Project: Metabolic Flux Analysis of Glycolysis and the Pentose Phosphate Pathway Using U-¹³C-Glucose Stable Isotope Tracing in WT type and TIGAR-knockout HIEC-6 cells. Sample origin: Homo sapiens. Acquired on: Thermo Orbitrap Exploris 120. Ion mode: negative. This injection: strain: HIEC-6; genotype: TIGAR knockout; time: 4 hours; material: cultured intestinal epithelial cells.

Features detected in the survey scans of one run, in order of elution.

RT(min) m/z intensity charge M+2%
4.48 276.0136 1.7e5 - -
4.48 322.1133 8.3e5 - -
4.48 82.9541 3.7e5 - -
4.48 499.1011 3.0e5 - -
4.48 98.9490 2.8e5 - -
4.49 315.1172 8.6e5 - -
4.49 813.2213 4.0e5 - -
4.49 137.0357 1.9e5 - -
4.49 155.0656 1.9e5 - -
4.49 314.1103 1.1e6 - -
4.49 98.0248 2.5e5 - -
4.50 84.0455 9.0e5 - -
4.50 99.9496 8.6e5 - -
4.50 201.0710 8.0e5 - -
4.50 985.3167 7.6e5 1 -
4.50 82.0298 4.0e5 - -
4.50 830.2209 3.2e5 1 -
4.50 998.2713 1.7e5 - -
4.50 182.9867 1.8e6 - -
4.50 101.0720 1.6e6 - -
4.50 817.2662 1.3e6 1 -
4.50 563.1672 1.3e6 1 -
4.50 125.0357 8.5e5 - -
4.50 347.0506 8.0e5 1 40
4.50 164.9762 4.1e5 - -
4.50 132.9235 3.5e5 - -
4.50 200.9973 3.5e5 - -
4.50 183.9869 2.9e5 - -
4.50 495.1148 2.9e5 - -
4.50 829.2220 2.8e5 - -
4.50 503.1461 2.1e5 - -
4.50 253.9875 1.9e5 - -
4.50 539.1228 1.8e5 - -
4.50 331.0220 1.8e5 - -
4.50 86.0247 1.8e5 - -
4.50 396.1194 1.7e5 - -
4.50 102.9320 1.7e5 - -
4.51 203.0866 1.5e6 - -
4.51 146.0590 1.3e6 - -
4.51 244.9740 1.2e6 1 -
4.51 494.1174 1.1e6 - -
4.51 731.2181 9.5e5 1 -
4.51 348.0485 8.9e5 - -
4.51 493.1199 6.4e5 - -
4.51 899.2691 5.1e5 1 -
4.51 168.9894 4.8e5 - -
4.51 101.9338 4.4e5 - -
4.51 661.1709 3.9e5 - -
4.51 330.0244 3.3e5 - -
4.51 329.0870 3.1e5 - -
4.51 199.9863 3.0e5 - -
4.51 662.1692 2.9e5 1 -
4.51 99.0564 2.8e5 - -
4.51 98.9392 1.8e5 - -
4.51 997.2733 1.7e5 - -
4.51 243.9761 1.5e6 1 50
4.51 262.0006 6.0e5 - -
4.51 261.0027 3.3e5 - -
4.51 116.9209 2.9e5 - -
4.51 295.1024 2.5e5 - -
4.51 417.0980 2.1e5 - -
4.51 516.0996 2.0e5 - -
4.52 395.1160 1.1e6 - -
4.52 477.1191 6.3e5 - -
4.52 335.0951 3.2e5 - -
4.52 671.1969 2.3e5 - -
4.52 981.2709 1.8e5 - -
4.52 645.1702 6.2e5 1 -
4.52 249.0469 4.3e5 - -
4.52 283.2643 2.7e5 - -
4.52 585.1492 2.2e5 - -
4.52 753.2000 1.8e5 - -
4.53 160.9355 1.7e6 - -
4.53 159.9392 9.0e5 - -
4.53 727.1733 3.5e5 - -
4.53 809.1764 1.7e5 - -
4.53 559.1222 4.5e5 1 -
4.53 309.0681 3.2e5 1 -
4.53 161.9356 2.6e5 - -
4.53 581.1041 2.4e5 - -
4.53 667.1521 2.2e5 - -
4.53 160.9358 1.7e6 - -
4.53 167.0438 1.3e6 - -
4.53 228.0683 3.5e5 - -
4.53 641.1253 2.8e5 1 -
4.54 331.0500 2.8e5 - -
4.54 723.1282 2.1e5 - -
4.54 154.9474 6.4e5 - -
4.55 109.0408 1.1e6 - -
4.55 391.0711 3.7e5 - -
4.55 495.0561 3.2e5 - -
4.55 555.0772 2.4e5 1 -
4.55 508.0096 1.9e5 - -
4.55 114.9493 6.2e5 - -
4.55 413.0530 4.6e5 1 -
4.55 172.9579 4.6e5 - -
4.55 176.8953 4.0e5 - -
4.55 473.0741 3.1e5 - -
4.55 577.0593 2.4e5 1 -
4.55 196.9943 2.0e5 - -
